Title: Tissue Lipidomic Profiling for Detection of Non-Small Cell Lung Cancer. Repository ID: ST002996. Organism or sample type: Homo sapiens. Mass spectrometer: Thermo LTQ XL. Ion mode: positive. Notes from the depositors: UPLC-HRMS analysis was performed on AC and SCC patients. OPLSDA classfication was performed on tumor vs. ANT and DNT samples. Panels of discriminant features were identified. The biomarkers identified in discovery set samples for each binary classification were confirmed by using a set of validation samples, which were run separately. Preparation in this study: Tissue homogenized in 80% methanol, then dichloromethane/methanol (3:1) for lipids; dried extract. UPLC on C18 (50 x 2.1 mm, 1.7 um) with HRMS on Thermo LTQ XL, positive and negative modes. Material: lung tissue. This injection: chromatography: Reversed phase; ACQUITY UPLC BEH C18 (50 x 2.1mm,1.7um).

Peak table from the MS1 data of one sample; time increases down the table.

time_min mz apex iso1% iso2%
1.21 487.360 2.2e6 - -
1.21 370.331 2.1e6 - -
1.21 910.479 2.0e6 - -
1.21 894.532 2.0e6 45 -
1.21 578.381 1.9e6 - -
1.21 662.402 1.8e6 - -
1.21 940.490 1.8e6 79 -
1.21 490.446 1.5e6 - -
1.21 892.522 1.5e6 - -
1.21 847.467 1.4e6 - -
1.21 880.469 1.1e6 - -
1.21 868.472 1.1e6 - -
1.21 887.511 1.0e6 - -
1.21 449.247 9.3e5 - -
1.21 577.295 7.8e5 - -
1.23 531.274 6.2e6 43 -
1.23 603.411 5.5e6 35 -
1.23 438.378 5.3e6 29 -
1.23 876.518 4.2e6 38 -
1.23 443.335 2.3e6 - -
1.23 242.248 1.7e6 - -
1.23 494.341 1.5e6 - -
1.23 600.349 1.2e6 - -
1.23 718.465 1.2e6 - -
1.23 572.294 1.1e6 - -
1.23 592.396 8.8e5 - -
1.23 280.276 8.8e5 - -
1.23 750.455 7.8e5 - -
1.26 341.305 7.0e6 27 -
1.26 394.353 2.5e6 - -
1.26 198.185 2.5e6 - -
1.26 506.324 2.5e6 - -
1.26 374.302 2.2e6 - -
1.26 506.360 2.2e6 - -
1.26 280.280 2.0e6 - -
1.26 580.396 2.0e6 - -
1.26 817.459 1.7e6 - -
1.26 672.423 1.6e6 - -
1.26 522.320 1.5e6 - -
1.26 699.371 1.3e6 - -
1.26 610.334 1.2e6 - -
1.26 210.185 1.2e6 - -
1.26 370.404 1.1e6 - -
1.26 537.372 1.1e6 - -
1.26 530.358 1.1e6 - -
1.26 858.483 1.1e6 - -
1.26 565.313 1.1e6 - -
1.26 631.333 1.0e6 - -
1.26 676.380 8.2e5 - -
1.30 765.464 5.2e6 48 -
1.30 452.322 3.2e6 - -
1.30 709.378 2.8e6 45 -
1.30 686.438 2.7e6 38 -
1.30 708.406 2.4e6 40 -
1.30 606.412 2.4e6 25 -
1.30 536.336 2.1e6 - -
1.30 224.201 2.0e6 - -
1.30 364.215 1.8e6 - -
1.30 648.359 1.6e6 - -
1.30 377.325 1.4e6 - -
1.30 910.527 1.3e6 - -
1.30 1047.504 1.2e6 - -
1.30 439.341 1.2e6 - -
1.30 804.604 9.0e5 - -
1.33 408.293 7.3e6 22 -
1.33 468.308 7.0e6 25 -
1.33 369.384 4.7e6 28 -
1.33 696.444 2.0e6 - -
1.33 440.314 1.7e6 - -
1.33 998.567 1.6e6 - -
1.33 536.371 1.6e6 - -
1.33 440.373 1.3e6 - -
1.33 294.279 1.3e6 - -
1.33 746.458 9.5e5 - -
1.37 314.341 3.8e6 24 -
1.37 676.454 3.3e6 43 -
1.37 716.552 2.5e6 - -
1.37 678.433 2.4e6 40 -
1.37 618.377 2.1e6 41 -
1.37 268.263 2.0e6 - -
1.37 694.429 2.0e6 - -
1.37 760.578 1.4e6 - -
1.37 644.428 1.4e6 - -
1.37 592.360 1.1e6 - -
1.37 562.350 1.1e6 - -
1.40 609.374 5.1e6 - -
1.40 861.485 4.4e6 47 -
1.40 672.525 3.0e6 38 -
1.40 167.013 2.6e6 - -
1.40 564.366 2.6e6 - -
1.40 435.394 2.3e6 - -
1.40 760.476 1.5e6 - -
1.40 588.365 1.2e6 - -
1.40 536.406 1.1e6 - -
1.40 904.554 1.1e6 - -
1.40 604.361 8.7e5 - -
1.40 644.392 8.1e5 - -
1.40 773.471 7.5e5 - -
1.42 336.326 5.5e6 24 -
1.42 765.418 2.0e6 40 -
